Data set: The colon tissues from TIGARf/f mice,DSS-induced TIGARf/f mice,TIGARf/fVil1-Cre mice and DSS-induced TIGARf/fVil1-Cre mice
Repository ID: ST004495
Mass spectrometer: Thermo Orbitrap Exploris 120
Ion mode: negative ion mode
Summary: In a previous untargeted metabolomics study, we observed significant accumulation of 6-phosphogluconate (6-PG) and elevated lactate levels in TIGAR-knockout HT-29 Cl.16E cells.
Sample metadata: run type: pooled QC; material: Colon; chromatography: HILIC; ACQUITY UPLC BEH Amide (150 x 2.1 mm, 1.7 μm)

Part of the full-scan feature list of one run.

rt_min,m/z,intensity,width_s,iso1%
4.65,116.973,6.4e4,15,-
4.65,109.041,6.2e4,4,-
4.66,87.009,2.8e5,7,-
4.66,123.902,2.1e5,5,-
4.66,112.016,8.6e4,2,-
4.67,73.030,1.1e5,3,-
4.68,118.016,7.5e4,8,-
4.68,127.897,3.5e4,10,-
4.69,130.992,7.7e4,7,-
4.70,75.009,1.2e5,4,-
4.70,74.025,4.5e4,11,-
4.71,119.947,1.6e5,6,-
4.71,125.900,1.2e5,47,-
4.71,121.016,9.5e4,3,-
4.71,152.002,2.4e5,4,5
4.71,122.976,1.9e5,4,2
4.71,73.030,1.0e5,3,-
4.71,112.015,9.2e4,7,5
4.71,144.067,5.7e4,3,-
4.71,115.040,5.6e4,5,-
4.71,101.024,5.2e4,25,-
4.71,96.009,4.9e4,4,-
4.71,113.024,4.6e4,14,6
4.72,98.025,1.3e5,22,-
4.72,99.009,1.1e5,25,6
4.72,129.019,1.0e5,4,5
4.72,72.993,1.0e5,4,2
4.72,95.025,8.1e4,13,4
4.72,70.030,7.4e4,3,-
4.72,118.041,4.3e4,13,-
4.72,143.991,4.0e4,21,-
4.73,125.043,5.2e4,5,-
4.74,155.874,4.2e4,21,-
4.75,130.992,5.5e4,17,-
4.75,104.013,4.5e4,5,5
4.76,73.030,9.9e4,6,-
4.76,153.869,7.7e4,6,-
4.76,112.052,5.5e4,29,-
4.76,155.866,4.8e4,6,-
4.77,136.892,1.2e5,9,-
4.77,109.041,7.3e4,11,-
4.77,113.000,4.7e4,2,-
4.77,135.895,4.3e4,9,-
4.77,151.061,3.5e4,3,-
4.78,122.025,4.3e4,26,-
4.78,94.925,3.7e4,2,-
4.78,92.928,5.4e4,7,-
4.80,136.027,6.4e4,6,4
4.80,141.010,3.9e4,16,-
4.81,111.020,9.0e4,6,-
4.81,112.016,8.5e4,1,-
4.81,94.981,7.3e4,5,-
4.82,73.030,9.7e4,5,-
4.82,110.025,4.0e4,18,-
4.82,94.925,3.6e4,6,-
4.83,75.009,1.2e5,3,-
4.83,109.016,8.6e4,10,-
4.86,117.056,3.4e4,6,-
4.87,118.016,7.3e4,7,-
4.88,117.021,7.0e4,5,-
4.88,126.031,5.6e4,5,-
4.88,145.051,3.8e4,3,-
4.88,123.902,2.0e5,6,-
4.89,95.025,5.8e4,8,-
4.89,101.024,5.0e4,2,-
4.90,116.972,4.7e4,3,-
4.90,119.947,1.4e5,9,-
4.90,151.061,8.6e4,3,6
4.90,109.041,5.0e4,9,-
4.91,87.045,1.8e5,2,5
4.91,94.981,7.6e4,7,-
4.91,122.976,6.9e4,4,-
4.91,115.040,6.0e4,15,-
4.91,121.944,5.0e4,5,-
4.92,116.929,2.2e5,17,-
4.92,71.014,8.6e4,2,-
4.93,136.027,6.7e4,5,-
4.93,79.018,4.6e4,5,-
4.94,123.902,2.1e5,2,-
4.94,80.002,1.1e5,3,-
4.94,118.016,6.9e4,3,-
4.95,127.897,3.3e4,38,-
4.96,75.009,1.3e5,4,-
4.96,92.025,8.3e4,2,-
4.96,137.987,4.3e4,4,-
4.97,82.028,3.8e4,5,-
4.97,84.991,1.9e5,18,-
4.97,80.002,1.2e5,2,-
4.97,117.020,7.9e4,6,-
4.97,126.031,5.6e4,5,-
4.97,119.024,4.5e4,5,16
4.97,106.028,3.7e4,2,-
4.98,139.897,1.2e5,11,-
4.98,79.018,4.4e4,3,-
4.99,158.939,2.3e5,17,-
4.99,116.929,2.1e5,2,-
4.99,94.981,6.9e4,6,-
5.03,115.021,2.6e5,4,-
5.03,145.027,1.6e5,5,-
5.03,146.983,1.5e5,5,-
5.03,135.027,5.8e4,3,-
5.03,145.039,5.3e4,5,-
5.03,148.980,5.0e4,5,-
5.03,147.042,4.0e4,4,-
5.03,145.123,3.9e4,5,-
5.04,146.035,2.0e5,5,6
5.04,136.027,1.4e5,5,-
5.04,108.032,9.9e4,5,-
5.04,106.029,8.9e4,5,-
5.04,72.993,8.0e4,6,-
5.04,92.013,7.6e4,5,-
5.04,114.025,6.5e4,5,-
5.04,121.039,4.2e4,4,-
5.04,107.013,4.2e4,4,-
5.04,88.012,3.2e4,4,-
5.04,134.023,3.2e4,4,-
5.04,111.031,3.2e4,5,-
5.05,117.021,1.8e5,5,-
5.05,112.015,1.6e5,4,-
5.05,99.926,1.6e5,5,-
5.05,109.016,1.6e5,4,-
5.05,118.016,1.5e5,5,-
5.05,144.032,1.3e5,5,-
5.05,104.013,1.1e5,5,-
5.05,126.031,7.0e4,9,-
5.05,119.036,6.0e4,5,-
5.05,147.019,5.8e4,5,-
5.05,107.024,5.2e4,5,-
5.05,127.015,5.0e4,20,-
5.05,148.050,4.6e4,5,-
5.05,157.039,4.4e4,5,-
5.05,133.039,4.1e4,5,-
5.05,94.005,3.3e4,5,-
5.06,121.016,2.0e5,5,-
5.06,75.009,1.6e5,5,-
5.06,79.018,1.1e5,4,-
5.06,112.999,1.1e5,5,-
5.06,119.024,1.0e5,5,-
5.06,82.028,9.8e4,5,-
5.06,134.011,7.3e4,5,-
5.06,123.019,6.7e4,5,-
5.06,134.035,5.4e4,5,-
5.06,149.034,5.4e4,5,-
5.06,135.031,4.9e4,5,-
5.06,103.018,4.2e4,5,-
5.07,148.991,4.6e4,5,-
5.08,83.025,1.3e5,6,-
5.08,117.056,6.0e4,4,-
5.08,141.010,3.8e4,4,-
5.08,82.030,3.4e4,10,-
5.10,123.902,1.7e5,3,-
5.10,80.002,1.4e5,2,-
5.11,79.018,5.3e4,3,-
5.11,101.024,4.8e4,7,6
5.11,106.028,4.2e4,8,-
5.11,123.018,3.8e4,5,-
5.11,107.024,3.2e4,16,-
5.12,117.021,1.0e5,5,-
5.12,119.024,5.8e4,5,-
5.12,82.028,4.1e4,16,-
5.12,92.013,4.0e4,16,-
5.12,99.022,3.7e4,4,-
5.13,71.014,1.3e5,4,-
5.13,83.025,1.2e5,3,-
5.13,121.016,1.2e5,8,-
5.13,112.015,1.1e5,4,-
5.13,118.016,9.8e4,5,-
5.13,145.027,9.7e4,16,4
5.13,119.036,3.3e4,5,-
5.14,96.020,2.8e5,5,-
5.14,136.027,8.7e4,15,-
5.14,104.013,5.8e4,5,-
5.15,90.028,2.0e5,3,-
5.15,123.902,1.6e5,4,-
5.15,73.030,9.6e4,4,-
5.15,126.031,6.2e4,4,-
5.15,87.020,4.3e4,9,-
5.16,145.039,3.2e4,16,-
5.17,112.052,5.0e4,5,-
5.17,101.024,5.0e4,3,-
5.18,139.897,9.9e4,6,-
5.18,72.993,7.1e4,4,-
5.18,143.021,5.6e4,15,-
5.18,111.020,1.5e5,9,-
5.18,116.929,1.4e5,4,-
5.19,136.892,2.3e5,2,-
5.19,119.947,1.1e5,4,-
5.19,100.004,1.0e5,10,4
5.19,116.972,5.1e4,13,-
5.21,117.020,7.8e4,8,-
5.21,96.020,2.5e5,3,-
5.21,135.042,1.8e5,4,-
5.21,80.002,1.3e5,2,-
5.21,109.016,9.5e4,13,-
5.21,93.009,6.6e4,5,-
5.21,112.052,4.8e4,12,-
5.23,127.001,1.3e5,25,4
5.23,141.010,4.8e4,9,-
5.23,100.934,3.7e4,3,-
5.24,73.029,1.0e5,2,-
5.24,126.031,6.1e4,2,-
5.25,96.020,2.3e5,2,-
5.25,112.923,2.3e5,3,-
5.25,121.016,1.0e5,9,-
5.26,116.929,1.5e5,5,-
5.27,158.939,2.4e5,30,-
5.27,73.030,1.4e5,3,5
5.27,92.026,8.2e4,7,7
5.28,96.020,2.6e5,2,-
5.28,84.991,2.0e5,12,-
5.28,71.014,1.8e5,6,-
5.28,80.002,1.3e5,4,-
5.28,126.031,6.6e4,3,-
5.28,155.010,9.8e4,3,5
5.28,94.981,8.5e4,6,-
5.28,129.056,5.7e4,23,-
5.29,112.923,2.3e5,9,-
5.29,123.902,1.6e5,12,2
5.29,72.993,1.1e5,15,3
5.29,99.028,9.8e4,4,-
5.29,101.024,7.8e4,9,-
5.29,125.043,7.6e4,34,-
5.29,122.976,6.8e4,8,-
5.29,86.025,6.3e4,13,-
5.29,141.011,5.9e4,5,19
5.29,85.029,5.8e4,5,-
5.29,142.999,5.7e4,6,5
5.29,112.040,5.6e4,7,6
5.29,159.030,3.2e4,3,-
5.29,102.020,3.2e4,5,-
5.30,75.009,3.0e5,6,3
5.30,96.020,2.6e5,4,-
5.30,99.009,1.7e5,6,-
5.30,90.028,1.5e5,7,-
5.30,139.897,1.0e5,8,-
5.30,129.019,1.0e5,4,5
5.30,118.016,8.1e4,5,-
5.30,143.991,7.6e4,29,-
5.30,95.025,6.5e4,4,-
5.30,119.035,4.7e4,3,-
5.30,114.020,4.7e4,9,-
5.30,102.056,3.5e4,3,-
5.31,94.981,8.1e4,5,-
5.31,112.041,4.7e4,3,-
5.31,106.029,3.8e4,8,-
5.31,110.025,3.6e4,29,-
5.32,135.043,1.7e5,7,-
5.32,118.993,8.8e4,5,-
5.33,116.035,3.1e5,3,4
5.33,116.929,1.5e5,6,-
5.34,146.969,4.5e4,4,-
5.35,115.040,6.3e4,11,-
5.35,127.015,4.7e4,8,-
5.35,116.972,3.6e4,18,-
5.35,135.043,1.6e5,2,-
5.36,117.021,8.3e4,5,-
5.36,126.031,6.8e4,15,-
5.36,93.009,5.5e4,4,-
5.37,90.028,8.9e4,7,-
5.37,118.993,8.4e4,7,-
5.37,125.043,9.2e4,4,-
5.37,141.024,5.6e4,31,-
5.37,110.025,3.3e4,4,-
5.38,75.009,1.7e5,3,-
5.39,94.981,7.9e4,8,-
5.39,118.016,6.9e4,3,-
5.39,86.008,3.4e4,131,-
5.40,93.009,6.0e4,3,-
5.41,159.030,3.9e4,2,-
5.42,96.020,2.4e5,3,-
5.42,71.014,9.4e4,5,-
5.42,86.000,8.3e4,5,-
5.42,87.020,2.8e5,8,-
5.42,130.087,1.9e5,6,-
5.42,123.902,1.3e5,9,-
5.42,95.025,5.0e4,8,-
5.42,112.052,4.4e4,5,-
5.42,115.004,4.1e4,10,-
5.43,112.923,2.1e5,2,-
5.43,116.929,1.4e5,3,-
5.43,121.016,1.0e5,3,-
5.43,113.024,7.5e4,6,6
5.44,84.991,1.8e5,5,-
5.44,109.016,9.7e4,4,-
5.44,137.003,4.8e4,2,-
5.45,111.020,2.4e5,2,-
5.45,112.015,1.0e5,8,4
5.46,80.002,1.3e5,8,-
5.46,73.030,1.2e5,7,-
5.46,118.016,8.4e4,7,-
5.46,104.013,4.9e4,10,-
5.46,143.022,4.9e4,2,-
5.46,83.014,7.8e4,6,6
5.46,141.010,5.0e4,5,14
5.47,125.043,9.1e4,13,-
5.47,86.025,8.7e4,2,-
5.47,115.040,6.9e4,1,-
5.47,114.020,4.4e4,4,-
5.48,116.929,1.3e5,2,-
5.48,128.035,6.6e4,5,-
5.48,74.025,3.7e4,6,-
5.48,126.020,2.2e5,1,9
5.48,112.923,2.0e5,4,-
5.48,83.025,1.7e5,26,-
5.48,154.037,1.5e5,5,4
5.48,73.030,1.2e5,2,-
5.48,92.026,7.2e4,2,-
5.48,114.020,4.5e4,4,-
5.49,129.031,6.2e4,4,5
5.50,82.030,2.2e5,4,5
5.50,132.868,2.2e5,5,-
5.50,84.991,1.8e5,4,-
5.50,116.929,1.3e5,4,-
5.50,102.028,1.2e5,4,-
5.50,144.031,1.2e5,10,-
5.50,72.993,6.1e4,6,-
5.50,129.056,5.2e4,4,-
5.50,141.010,4.8e4,7,-
5.51,109.016,8.9e4,9,-
5.52,143.022,5.0e4,3,8
5.54,96.020,2.6e5,7,-
5.54,93.009,5.9e4,2,-
5.54,129.019,3.3e4,3,-
5.55,123.902,1.0e5,4,-
5.55,100.004,3.7e4,1,-
5.56,130.051,8.7e4,2,6
5.56,127.001,8.2e4,7,-
5.56,94.981,7.1e4,6,-
5.56,141.010,4.8e4,7,-
5.56,111.020,1.8e5,3,-
5.56,129.056,4.7e4,29,-
5.57,87.009,3.0e5,6,-
5.57,140.035,2.7e5,1,6
5.57,75.009,2.4e5,2,-
5.57,71.014,1.1e5,2,-
5.57,73.030,8.9e4,2,-
5.57,92.025,8.1e4,5,-
5.57,86.000,6.4e4,1,-
5.57,129.019,5.8e4,2,-
5.57,95.025,5.0e4,4,-
5.57,83.036,3.5e4,2,-
5.57,120.017,3.4e4,2,13
5.57,148.044,3.2e4,4,-
5.59,142.975,2.4e5,2,-
5.59,152.996,1.1e5,2,-
5.59,146.926,6.8e4,8,-
5.59,146.046,5.0e4,2,-
5.60,80.002,1.5e5,4,-
5.60,118.016,8.2e4,3,-
5.60,79.018,4.9e4,3,-
5.61,121.016,1.0e5,5,-
5.61,117.021,1.0e5,4,-
5.61,112.015,9.1e4,4,-
5.61,136.027,8.2e4,3,-
5.61,119.024,5.4e4,4,15
5.61,104.013,5.1e4,4,-
5.61,106.029,4.4e4,4,-
5.61,123.019,3.6e4,4,-
5.62,82.028,3.6e4,4,-
5.62,119.036,3.2e4,4,-
5.64,87.009,2.9e5,2,-
5.64,71.014,6.6e4,1,-
5.64,112.052,6.1e4,6,-
5.64,130.931,4.4e4,6,-
5.64,126.031,3.9e4,4,-
5.65,125.043,6.2e4,2,-
5.65,83.025,1.0e5,1,-
5.65,72.993,5.4e4,2,-
5.66,143.021,7.6e4,4,-
5.66,95.025,4.9e4,3,5
5.66,123.902,4.6e4,2,-
5.66,86.000,3.5e4,2,14
5.66,102.020,3.4e4,1,-
5.67,75.009,3.0e5,7,-
5.67,112.923,1.3e5,17,-
5.67,120.017,5.0e4,2,14
5.67,79.018,4.3e4,2,-
5.67,95.014,3.8e4,2,-
5.68,129.019,2.4e5,3,5
5.68,111.020,1.9e5,3,-
5.68,99.009,1.7e5,6,4
5.68,84.991,1.5e5,5,-
5.68,83.036,3.6e4,7,-
5.68,146.082,3.4e4,4,-
5.69,73.030,1.6e5,3,-
5.69,143.991,9.2e4,6,4
5.69,72.993,8.8e4,10,-
5.69,94.981,7.8e4,3,-
5.69,141.023,7.3e4,6,-
5.69,95.014,7.1e4,4,-
5.69,83.014,7.0e4,6,5
5.69,141.010,6.6e4,6,-
5.69,86.025,5.9e4,4,3
5.69,140.035,4.5e4,6,11
5.69,142.999,3.2e4,5,-
5.69,98.025,1.4e5,8,-
5.69,88.004,1.0e5,6,3
5.69,117.075,7.1e4,5,7
5.69,103.040,6.9e4,6,-
5.69,74.025,6.8e4,3,-
